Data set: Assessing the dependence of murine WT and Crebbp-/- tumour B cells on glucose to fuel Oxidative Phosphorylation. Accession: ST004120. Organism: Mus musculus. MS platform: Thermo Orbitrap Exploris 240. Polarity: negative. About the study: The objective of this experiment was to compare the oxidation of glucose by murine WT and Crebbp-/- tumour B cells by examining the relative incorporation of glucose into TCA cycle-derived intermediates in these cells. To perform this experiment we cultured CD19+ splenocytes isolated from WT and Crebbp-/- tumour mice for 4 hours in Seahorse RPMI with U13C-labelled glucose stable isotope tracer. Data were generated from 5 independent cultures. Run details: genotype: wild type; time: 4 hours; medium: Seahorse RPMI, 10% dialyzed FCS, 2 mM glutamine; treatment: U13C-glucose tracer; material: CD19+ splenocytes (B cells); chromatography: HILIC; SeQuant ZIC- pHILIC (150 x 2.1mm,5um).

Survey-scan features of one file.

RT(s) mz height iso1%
396 117.019 4.9e5 8
396 112.999 2.6e5 -
396 183.082 1.5e5 -
396 133.052 1.4e5 -
396 329.483 6.9e4 -
396 785.669 6.3e4 -
396 802.670 6.1e4 -
396 356.983 5.5e4 -
396 200.951 5.2e4 -
396 108.029 4.8e4 -
396 766.669 4.7e4 -
396 112.015 4.2e4 -
396 170.046 3.7e4 -
396 132.030 3.3e4 -
396 331.480 3.3e4 -
396 730.668 3.3e4 -
396 128.035 3.5e5 -
396 115.040 2.3e5 -
396 112.986 2.0e5 -
396 197.958 1.7e5 -
396 162.982 1.6e5 -
396 116.035 1.5e5 -
396 102.020 1.3e5 -
396 105.019 9.9e4 -
396 77.016 9.9e4 -
396 118.993 7.3e4 -
396 96.973 4.5e4 -
396 100.971 3.7e4 -
397 87.009 6.5e5 -
397 88.004 5.0e5 -
397 211.001 2.2e5 -
397 146.867 1.4e5 -
397 144.870 1.2e5 -
397 216.018 1.2e5 -
397 127.015 9.4e4 -
397 145.051 8.0e4 -
397 164.039 7.3e4 -
397 130.889 6.2e4 -
397 121.033 5.7e4 -
397 158.082 3.9e4 -
398 304.016 5.7e5 12
398 336.898 4.7e5 20
398 378.134 2.0e5 -
398 129.056 1.8e5 -
398 315.905 1.8e5 -
398 406.902 1.7e5 -
398 174.947 1.5e5 -
398 335.902 1.3e5 -
398 434.892 1.3e5 -
398 440.872 1.2e5 -
398 575.059 1.2e5 -
398 357.954 9.9e4 -
398 355.957 7.7e4 -
398 415.913 7.3e4 -
398 239.004 5.8e4 -
398 396.865 5.2e4 -
398 150.887 5.2e4 -
398 321.987 5.2e4 -
398 126.056 4.5e4 -
398 246.066 3.8e4 -
398 138.020 3.7e4 -
398 204.051 3.4e4 -
399 89.024 5.4e5 -
399 135.030 4.0e5 -
399 457.145 3.6e5 19
399 157.037 2.6e5 -
399 167.021 2.5e5 -
399 212.928 2.2e5 -
399 363.971 2.1e5 -
399 361.974 2.0e5 -
399 390.885 1.8e5 27
399 99.009 1.4e5 -
399 226.012 1.1e5 -
399 273.101 1.0e5 -
399 290.906 9.5e4 -
399 226.108 9.2e4 -
399 573.062 8.9e4 -
399 308.010 8.8e4 -
399 421.930 8.3e4 -
399 365.968 7.5e4 -
399 419.933 7.1e4 -
399 319.990 6.6e4 -
399 134.865 5.9e4 -
399 244.119 5.0e4 -
399 152.884 5.0e4 -
399 181.029 4.8e4 -
399 423.927 4.8e4 -
399 366.016 4.8e4 -
399 198.077 4.8e4 -
399 577.056 4.5e4 -
399 414.876 4.4e4 -
399 181.062 4.4e4 -
399 126.020 4.4e4 -
399 168.067 4.3e4 -
399 103.040 3.9e4 -
399 221.053 3.6e4 -
399 347.138 3.4e4 -
400 287.912 4.0e5 11
400 515.104 2.5e5 20
400 157.051 2.4e5 -
400 173.009 2.0e5 -
400 130.957 1.7e5 -
400 74.025 1.6e5 -
400 233.924 1.4e5 -
400 201.077 1.1e5 -
400 242.103 9.8e4 -
400 229.072 9.5e4 -
400 310.130 9.2e4 -
400 234.921 9.1e4 -
400 328.169 8.6e4 -
400 173.082 8.6e4 -
400 293.176 8.1e4 -
400 224.093 6.7e4 -
400 132.954 6.7e4 -
400 726.192 6.4e4 -
400 386.182 6.1e4 -
400 244.023 5.7e4 -
400 142.051 5.3e4 -
400 228.009 5.3e4 -
400 190.036 5.0e4 -
400 728.188 4.9e4 -
400 189.077 4.7e4 -
400 519.097 4.6e4 -
400 239.093 3.5e4 -
400 212.093 3.4e4 -
400 239.112 3.3e4 -
400 169.087 3.3e4 -
401 417.180 4.5e5 23
401 364.889 2.0e5 26
401 268.901 1.8e5 -
401 215.056 1.6e5 -
401 215.092 9.4e4 -
401 111.009 8.8e4 -
401 270.898 8.2e4 -
401 668.233 7.9e4 -
401 294.993 6.7e4 -
401 216.088 5.9e4 -
401 329.153 5.3e4 -
401 422.159 5.2e4 -
401 311.114 4.7e4 -
401 254.103 4.1e4 -
401 275.955 4.1e4 -
401 172.062 3.7e4 -
401 370.867 3.7e4 -
401 201.113 3.4e4 -
401 207.066 3.3e4 -
402 167.837 3.4e5 -
402 171.832 1.4e5 -
402 243.087 8.7e4 -
402 175.061 4.2e4 -
402 259.082 3.7e4 -
402 172.000 3.6e4 -
402 136.863 3.4e4 -
402 115.007 3.3e4 -
403 169.834 3.3e5 -
403 74.025 1.8e5 -
403 140.072 1.5e5 -
403 132.868 1.0e5 -
403 168.836 7.9e4 -
403 307.067 7.0e4 -
403 172.830 6.5e4 -
403 303.002 4.9e4 -
403 82.954 4.4e4 -
403 241.144 3.9e4 -
404 173.829 5.3e4 -
404 281.151 4.1e4 -
404 394.857 3.9e4 -
405 170.833 1.2e5 -
405 264.006 5.4e4 -
405 456.131 5.2e4 -
405 74.962 5.2e4 -
405 167.052 4.2e4 -
405 251.063 4.0e4 -
405 316.880 3.9e4 -
405 174.829 3.5e4 -
405 150.112 3.4e4 -
406 224.013 3.0e5 -
406 140.035 3.7e4 -
406 154.051 3.3e4 -
407 225.066 5.6e5 -
407 197.808 4.7e5 -
407 195.811 3.4e5 -
407 199.805 2.1e5 -
407 135.971 1.4e5 -
407 291.066 1.4e5 -
407 222.065 9.6e4 -
407 257.819 8.0e4 -
407 255.822 6.9e4 -
407 179.056 6.6e4 -
407 435.101 5.2e4 -
407 155.044 4.8e4 -
407 134.866 3.9e4 -
407 290.069 3.8e4 -
407 137.987 3.6e4 -
408 126.905 1.1e5 -
409 137.036 3.3e4 -
409 369.043 1.3e5 -
409 165.058 1.0e5 -
409 398.180 7.9e4 -
409 209.074 6.7e4 -
